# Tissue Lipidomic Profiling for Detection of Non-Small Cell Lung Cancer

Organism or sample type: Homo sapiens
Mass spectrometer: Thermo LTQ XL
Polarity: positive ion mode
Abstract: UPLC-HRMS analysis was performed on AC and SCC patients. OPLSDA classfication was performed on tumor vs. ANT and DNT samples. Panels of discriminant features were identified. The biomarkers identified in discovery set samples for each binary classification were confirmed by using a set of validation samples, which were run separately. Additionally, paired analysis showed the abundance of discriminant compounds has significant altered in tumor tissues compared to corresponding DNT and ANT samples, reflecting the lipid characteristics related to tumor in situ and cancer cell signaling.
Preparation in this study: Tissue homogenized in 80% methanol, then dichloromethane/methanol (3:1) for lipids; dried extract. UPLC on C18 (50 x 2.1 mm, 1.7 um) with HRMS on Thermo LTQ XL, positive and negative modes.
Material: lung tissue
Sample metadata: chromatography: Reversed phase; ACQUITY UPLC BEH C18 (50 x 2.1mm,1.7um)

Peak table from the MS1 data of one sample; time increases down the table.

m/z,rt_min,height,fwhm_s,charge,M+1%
461.3621,3.06,1.2e6,18,-,-
619.4907,3.09,5.8e6,10,1,46
640.5354,3.09,5.7e6,10,1,38
754.5010,3.09,2.4e6,34,1,48
365.1052,3.09,2.1e6,34,-,-
821.5497,3.09,1.6e6,46,-,-
457.2767,3.09,1.5e6,6,-,-
768.5150,3.09,1.5e6,12,1,53
866.5888,3.09,1.4e6,68,-,-
845.6077,3.09,1.3e6,64,-,-
614.5350,3.09,1.2e6,24,-,-
281.2473,3.09,1.2e6,27,-,-
730.5009,3.09,1.0e6,19,-,-
806.5277,3.09,9.4e5,19,1,57
794.4952,3.09,8.8e5,12,-,-
163.1118,3.09,8.6e5,12,-,-
727.4385,3.09,8.0e5,9,-,-
528.4622,3.13,5.1e6,19,1,34
544.4360,3.13,4.7e6,11,1,54
843.6565,3.13,4.0e6,14,1,53
554.4779,3.13,2.3e6,10,1,36
540.4267,3.13,1.1e6,25,-,-
483.3446,3.13,1.1e6,10,-,-
808.5835,3.13,9.4e5,8,-,-
140.0683,3.13,8.2e5,22,-,-
118.0865,3.15,7.2e6,80,-,-
122.0813,3.15,6.3e6,25,-,-
647.6441,3.15,3.7e6,35,1,53
488.3942,3.15,3.1e6,11,1,31
343.2951,3.15,9.8e5,19,-,-
848.5785,3.16,2.5e6,41,1,42
304.2612,3.16,1.2e6,12,-,-
156.1382,3.16,1.2e6,11,-,-
319.3033,3.16,1.1e6,27,-,-
379.3682,3.16,1.1e6,8,-,-
778.4989,3.16,1.1e6,100,-,-
617.5981,3.16,1.0e6,10,-,-
645.4914,3.16,9.8e5,16,-,-
817.5416,3.16,7.9e5,13,-,-
368.3523,3.16,7.8e5,33,-,-
619.6134,3.18,6.0e6,20,1,60
697.6571,3.18,5.2e6,12,1,51
596.5095,3.18,4.9e6,11,1,40
376.2977,3.18,3.6e6,11,-,-
513.5352,3.18,3.2e6,19,1,37
355.3685,3.18,2.3e6,12,-,-
296.2945,3.18,2.2e6,16,-,-
691.5380,3.18,2.0e6,20,1,51
302.3050,3.18,1.8e6,19,-,-
601.4640,3.18,1.7e6,11,-,-
586.5662,3.18,1.5e6,12,-,-
109.1015,3.18,1.0e6,9,-,-
339.1753,3.18,9.0e5,8,-,-
742.5353,3.18,8.3e5,33,-,-
756.5532,3.20,9.4e6,20,1,59
303.3041,3.20,5.6e6,10,1,25
254.2477,3.20,3.3e6,16,-,-
268.2633,3.20,3.0e6,12,-,-
240.2319,3.20,2.7e6,11,-,-
168.9164,3.20,1.2e6,11,-,-
617.4387,3.20,1.1e6,9,-,-
492.4168,3.20,9.7e5,10,-,-
128.1071,3.20,9.2e5,17,-,-
135.1168,3.20,8.0e5,14,-,-
226.2163,3.22,2.4e6,13,-,-
132.0767,3.22,2.2e6,16,-,-
212.2008,3.22,2.0e6,14,-,-
460.4258,3.22,1.4e6,15,-,-
661.4650,3.22,1.2e6,11,-,-
552.4831,3.24,4.1e6,11,1,36
528.4981,3.24,2.7e6,20,1,45
799.5308,3.24,2.0e6,16,-,-
607.4136,3.24,1.2e6,20,-,-
184.1695,3.24,1.1e6,22,-,-
834.5261,3.24,8.5e5,39,-,-
557.4385,3.28,2.0e6,10,-,-
573.4128,3.28,1.0e6,9,-,-
762.5014,3.31,1.5e6,23,-,-
546.4510,3.31,1.1e6,10,-,-
353.2686,3.31,9.3e5,17,-,-
398.2325,3.31,7.9e5,73,-,-
407.3516,3.33,4.1e6,11,1,32
624.4461,3.33,3.6e6,11,1,43
451.3778,3.33,1.8e6,3,-,-
529.3866,3.33,1.4e6,5,-,-
793.5789,3.33,1.2e6,8,-,-
474.3937,3.33,1.2e6,8,-,-
808.5468,3.33,1.1e6,29,-,-
582.3768,3.33,1.0e6,18,-,-
522.4516,3.33,9.6e5,29,-,-
125.0710,3.33,7.7e5,12,-,-
782.5313,3.35,8.2e6,30,1,45
508.4570,3.35,4.4e6,9,1,31
820.5457,3.35,3.5e6,26,-,-
513.4124,3.35,3.5e6,8,1,42
596.4883,3.35,3.0e6,13,1,39
621.6283,3.35,2.2e6,28,-,-
364.3568,3.35,2.1e6,16,-,-
708.4959,3.35,2.0e6,9,-,-
878.5760,3.35,1.6e6,13,1,67
698.4753,3.35,1.2e6,17,1,62
682.4794,3.35,1.1e6,12,-,-
672.5193,3.35,1.0e6,9,-,-
388.3936,3.35,9.7e5,83,-,-
548.3766,3.35,8.0e5,32,-,-
538.3872,3.37,7.9e6,14,1,39
429.3725,3.37,6.7e6,17,1,31
632.4647,3.37,4.6e6,11,1,36
717.5534,3.37,3.0e6,13,-,-
524.4673,3.37,2.9e6,17,1,52
564.4019,3.37,1.9e6,13,-,-
428.4096,3.37,1.7e6,17,-,-
284.3310,3.37,9.0e5,107,-,-
137.0961,3.37,8.8e5,21,-,-
584.4883,3.37,7.8e5,16,-,-
132.1019,3.39,1.0e7,10,-,-
622.5038,3.39,6.2e6,12,1,46
851.5265,3.39,1.6e6,22,1,72
806.5305,3.39,1.3e6,30,-,-
650.4624,3.39,8.3e5,10,-,-
165.0909,3.41,9.8e6,16,1,13
841.6416,3.41,8.7e6,11,1,48
464.4306,3.41,3.4e6,8,1,27
498.4512,3.41,3.1e6,11,1,37
867.5168,3.41,1.9e6,11,1,48
760.5110,3.41,1.3e6,14,-,-
721.5489,3.41,1.2e6,11,-,-
359.2579,3.41,1.1e6,17,-,-
776.5073,3.41,1.1e6,18,-,-
716.4860,3.41,9.0e5,17,-,-
689.5209,3.41,9.0e5,22,-,-
884.5426,3.42,5.4e6,11,1,60
469.3861,3.42,2.6e6,8,-,-
730.5007,3.42,1.7e6,12,1,50
846.5525,3.42,1.2e6,24,1,57
883.5307,3.42,1.1e6,14,-,-
768.5148,3.42,1.1e6,26,-,-
734.5689,3.42,9.4e5,8,-,-
409.3309,3.42,9.2e5,14,-,-
495.3670,3.42,8.6e5,8,-,-
829.5398,3.42,8.3e5,15,-,-
870.5475,3.42,7.9e5,27,-,-
856.5697,3.46,5.9e6,11,-,-
560.5031,3.46,2.9e6,10,1,41
647.3914,3.46,2.6e6,8,1,34
844.6018,3.46,2.5e6,52,-,-
800.5424,3.46,2.1e6,11,1,60
663.3651,3.46,2.0e6,7,-,-
415.3684,3.46,1.1e6,7,-,-
286.3103,3.46,1.0e6,37,-,-
423.3468,3.46,1.0e6,10,-,-
849.5078,3.46,9.3e5,15,-,-
485.3601,3.46,9.1e5,23,-,-
505.3521,3.46,8.9e5,7,-,-
354.3729,3.46,8.4e5,14,-,-
447.3824,3.46,8.3e5,21,-,-
625.4092,3.49,8.0e6,10,1,49
601.5185,3.49,5.7e6,26,1,44
683.4619,3.49,4.8e6,11,1,48
420.4045,3.49,2.5e6,8,-,-
510.4877,3.49,2.1e6,18,1,43
741.5262,3.49,1.7e6,11,-,-
850.5192,3.49,1.1e6,16,-,-
386.3522,3.49,1.0e6,39,-,-
793.5003,3.49,9.8e5,14,-,-
312.3622,3.49,9.1e5,51,-,-
399.3256,3.49,9.0e5,10,-,-
694.5010,3.49,8.3e5,8,-,-
845.5389,3.49,8.0e5,14,-,-
488.3773,3.49,7.8e5,7,-,-
445.3672,3.51,4.4e6,11,1,38
335.2578,3.51,4.1e6,17,1,27
590.4538,3.51,3.6e6,11,-,-
587.5118,3.51,1.8e6,7,-,-
580.5148,3.51,1.5e6,9,-,-
447.3464,3.51,1.2e6,24,-,-
433.3673,3.51,1.2e6,11,-,-
403.3778,3.51,1.2e6,8,-,-
425.3607,3.51,1.1e6,7,-,-
755.5048,3.51,1.0e6,11,-,-
715.5383,3.51,9.9e5,11,-,-
594.5093,3.51,7.8e5,24,-,-
756.5164,3.53,9.0e6,23,1,41
670.4673,3.53,8.6e6,9,1,47
786.5270,3.53,8.6e6,23,1,39
547.5194,3.53,5.9e6,11,1,43
877.5427,3.53,5.8e6,21,1,44
810.5293,3.53,2.5e6,25,1,55
653.4406,3.53,2.3e6,7,1,36
698.5344,3.53,1.8e6,13,1,48
868.6038,3.53,1.4e6,62,-,-
416.3642,3.53,1.3e6,11,-,-
711.4932,3.53,1.2e6,7,-,-
434.3753,3.53,1.0e6,9,-,-
386.3991,3.53,8.2e5,28,-,-
509.3237,3.55,5.5e6,8,1,36
763.5108,3.55,4.0e6,15,-,-
794.5297,3.55,3.3e6,29,1,53
564.4384,3.55,2.7e6,11,1,37
577.4823,3.55,2.4e6,34,1,40
769.4992,3.55,1.9e6,15,-,-
442.4002,3.55,1.7e6,64,-,-
575.5027,3.55,1.5e6,25,1,61
516.4254,3.55,1.4e6,7,-,-
530.4412,3.55,1.3e6,10,-,-
425.3773,3.55,1.2e6,11,-,-
668.4516,3.55,9.2e5,13,-,-
591.4980,3.55,7.8e5,32,-,-
813.5476,3.57,3.4e6,11,-,-
454.4249,3.57,1.5e6,8,-,-
407.3671,3.57,1.4e6,9,-,-
502.4094,3.57,1.3e6,7,-,-
759.5345,3.57,1.2e6,20,-,-
784.5170,3.57,1.1e6,13,-,-
901.5428,3.59,5.0e6,11,1,44
780.5159,3.59,3.6e6,41,1,70
436.4146,3.59,1.8e6,10,-,-
480.4046,3.59,1.2e6,18,-,-
724.4905,3.59,1.0e6,37,-,-
805.5433,3.59,8.8e5,30,-,-
299.2580,3.59,8.6e5,11,-,-
802.5226,3.60,8.6e6,13,1,33
789.5252,3.60,7.1e6,23,1,50
860.5429,3.60,6.3e6,12,1,61
780.5527,3.60,5.8e6,11,1,52
463.3778,3.60,3.6e6,19,1,30
617.5133,3.60,2.7e6,23,1,42
705.5536,3.60,2.3e6,14,1,40
843.5170,3.60,2.0e6,11,-,-
722.5332,3.60,1.6e6,9,1,56
565.4083,3.60,1.2e6,26,-,-
773.6127,3.60,9.8e5,11,-,-
579.4977,3.60,8.0e5,33,-,-
761.5506,3.60,7.8e5,63,-,-
352.3571,3.64,4.4e6,11,1,16
784.5463,3.64,3.1e6,45,-,-
476.3763,3.64,1.2e6,12,-,-
695.5092,3.64,1.1e6,13,-,-
825.5059,3.64,1.1e6,12,-,-
826.5229,3.67,2.4e6,10,1,48
600.5555,3.67,1.9e6,11,1,52
689.6911,3.67,1.7e6,8,-,-
771.5992,3.67,7.6e5,12,-,-
676.4906,3.71,9.6e6,25,1,41
436.3782,3.71,5.9e6,14,1,34
548.4072,3.71,3.8e6,14,1,37
594.4493,3.71,2.7e6,15,-,-
700.4907,3.71,2.5e6,17,1,38
786.5624,3.71,2.3e6,38,1,60
842.6449,3.71,1.4e6,10,-,-
613.1632,3.71,1.3e6,10,1,56
536.4880,3.71,1.0e6,7,-,-
554.3872,3.71,8.1e5,10,-,-
385.2734,3.72,1.0e7,19,1,27
536.5038,3.72,7.1e6,25,1,46
758.5680,3.72,3.0e6,18,-,-
610.4077,3.72,2.7e6,16,1,34
612.1629,3.72,1.9e6,10,-,-
102.1281,3.72,1.7e6,76,-,-
760.5471,3.72,1.6e6,68,-,-
419.3516,3.72,1.4e6,12,-,-
981.6020,3.72,1.2e6,24,1,67
568.3851,3.72,8.0e5,11,-,-
819.5163,3.74,7.6e6,14,1,41
522.3924,3.74,3.3e6,12,1,40
724.5510,3.74,9.9e5,10,-,-
519.4038,3.74,9.8e5,16,-,-
698.5088,3.74,8.3e5,6,-,-
785.5871,3.76,3.8e6,12,-,-
468.4771,3.76,2.3e6,20,1,30
810.5630,3.76,1.3e6,42,-,-
788.5782,3.76,1.1e6,33,-,-
841.4984,3.76,1.1e6,12,1,55
776.5184,3.76,9.4e5,11,-,-
750.5636,3.78,7.9e6,12,1,41
808.5843,3.78,7.0e6,15,1,58
618.4856,3.78,6.4e6,12,1,49
726.5060,3.78,5.9e6,31,1,47
598.5043,3.78,5.6e6,11,1,46
801.5075,3.78,3.3e6,15,-,-
642.5295,3.78,1.1e6,22,-,-
338.3251,3.78,9.7e5,14,-,-
498.4879,3.78,9.4e5,20,-,-
738.5050,3.80,5.8e6,9,1,39
723.5145,3.80,2.1e6,26,-,-
668.5451,3.80,1.4e6,18,1,50
807.5724,3.80,1.3e6,37,-,-
560.5511,3.80,1.1e6,12,-,-
316.3091,3.80,1.0e6,27,-,-
1125.6884,3.80,8.9e5,12,1,74
368.3884,3.84,5.4e6,14,1,29
588.5825,3.84,2.6e6,12,1,48
852.5542,3.84,2.4e6,8,1,52
251.2004,3.84,9.2e5,26,-,-
171.1490,3.84,9.0e5,152,-,-
735.5640,3.87,7.7e6,13,1,45
764.5210,3.87,6.7e6,15,1,44
675.4224,3.87,2.3e6,10,-,-
698.4991,3.87,2.2e6,7,-,-
684.4839,3.87,1.7e6,7,1,55
519.3678,3.87,1.1e6,11,-,-
711.4936,3.90,9.1e6,12,1,41
495.4404,3.90,2.6e6,18,1,30
925.5185,3.90,1.7e6,11,1,51
571.4722,3.90,8.2e5,30,-,-
745.4998,3.92,3.8e6,22,1,42
699.5424,3.92,3.8e6,21,-,-
777.2324,3.92,2.8e6,9,1,76
691.3963,3.92,1.4e6,11,1,57
817.4987,3.92,1.3e6,14,1,55
851.5226,3.92,8.9e5,20,-,-
792.5894,3.92,8.6e5,19,-,-
755.4701,3.92,8.4e5,11,-,-
606.4769,3.92,8.0e5,16,-,-
795.5159,3.94,1.0e7,15,1,44
311.2577,3.94,7.7e6,18,1,21
762.5287,3.94,5.7e6,18,1,47
776.2317,3.94,3.4e6,7,-,-
720.5175,3.94,2.3e6,15,1,41
856.5118,3.94,2.1e6,9,1,84
492.4619,3.94,1.8e6,9,-,-
666.5296,3.94,1.7e6,16,1,48
1151.7038,3.94,1.3e6,13,1,69
631.4925,3.94,8.9e5,39,-,-
727.4864,3.94,8.8e5,18,-,-
448.3906,3.96,5.3e6,11,1,41
886.5575,3.96,5.3e6,11,1,58
564.4983,3.96,3.8e6,11,1,36
830.4503,3.96,1.4e6,12,1,68
869.5319,3.96,1.3e6,13,1,60
586.5664,3.96,1.3e6,15,1,56
713.4968,3.96,1.2e6,9,-,-
777.5050,3.98,5.4e6,13,-,-
452.3214,3.98,4.9e6,145,-,-
442.4249,3.98,1.8e6,16,-,-
615.4995,3.98,1.5e6,19,-,-
681.4317,3.98,8.8e5,12,-,-
614.5978,4.00,3.6e6,13,1,42
614.5005,4.00,1.7e6,22,-,-
502.4097,4.00,1.6e6,11,-,-
359.2578,4.00,1.4e6,20,-,-
693.5502,4.02,1.7e6,23,1,44
469.3077,4.02,1.3e6,9,-,-
784.5839,4.05,8.0e6,31,-,-
451.3779,4.05,4.6e6,11,1,27
453.3351,4.05,3.8e6,10,1,34
700.5481,4.05,2.7e6,28,-,-
664.4905,4.05,1.9e6,9,-,-
640.5146,4.05,1.7e6,17,1,65
854.6240,4.05,9.0e5,36,-,-
445.3673,4.09,7.4e6,16,1,29
722.5101,4.09,4.3e6,27,-,-
804.5387,4.09,3.6e6,8,1,42
780.5150,4.09,2.4e6,12,-,-
762.5978,4.09,2.2e6,16,1,51
541.5663,4.09,1.6e6,26,-,-
851.5968,4.09,1.2e6,52,-,-
724.5228,4.09,9.4e5,27,-,-
383.3305,4.11,6.0e6,17,1,29
810.5992,4.11,5.9e6,48,1,58
703.7069,4.11,3.6e6,16,1,48
635.4835,4.11,3.6e6,14,1,24
793.4985,4.11,3.4e6,22,1,48
710.5107,4.11,1.0e6,6,-,-
732.5169,4.11,8.1e5,22,-,-
924.5588,4.13,9.0e6,13,1,58
647.5028,4.13,8.1e6,14,1,43
731.7380,4.13,4.6e6,9,1,56
907.5323,4.13,2.8e6,13,1,61
552.4984,4.13,1.9e6,20,1,42
714.5050,4.13,1.2e6,40,-,-
427.3569,4.13,1.0e6,21,-,-
438.3939,4.13,7.6e5,15,-,-
687.5428,4.14,1.1e7,18,1,46
705.7224,4.14,7.1e6,11,1,55
679.7068,4.14,4.0e6,10,1,53
773.5221,4.14,3.3e6,16,-,-
677.6912,4.14,2.9e6,13,1,58
785.5508,4.14,1.6e6,45,-,-
349.3465,4.14,1.1e6,9,-,-
665.4956,4.14,1.1e6,11,-,-
663.4531,4.14,8.8e5,75,-,-
381.3835,4.14,8.4e5,8,-,-
753.5028,4.16,9.9e6,18,1,48
634.4802,4.16,8.6e6,17,-,-
862.5589,4.16,4.8e6,16,1,54
748.5247,4.16,3.7e6,14,-,-
1138.7541,4.16,9.7e5,12,1,68
736.4961,4.16,9.2e5,10,-,-
760.5836,4.18,4.0e6,24,1,45
832.5116,4.18,2.6e6,21,-,-
850.5940,4.18,2.4e6,49,-,-
612.5821,4.18,2.3e6,13,1,41
580.4698,4.18,2.3e6,16,1,32
845.5336,4.18,1.4e6,28,-,-
412.4147,4.18,9.5e5,7,-,-
809.4708,4.18,7.7e5,13,-,-
640.6134,4.20,6.5e6,12,1,42
878.5698,4.20,3.8e6,12,1,68
465.3451,4.20,1.6e6,15,-,-
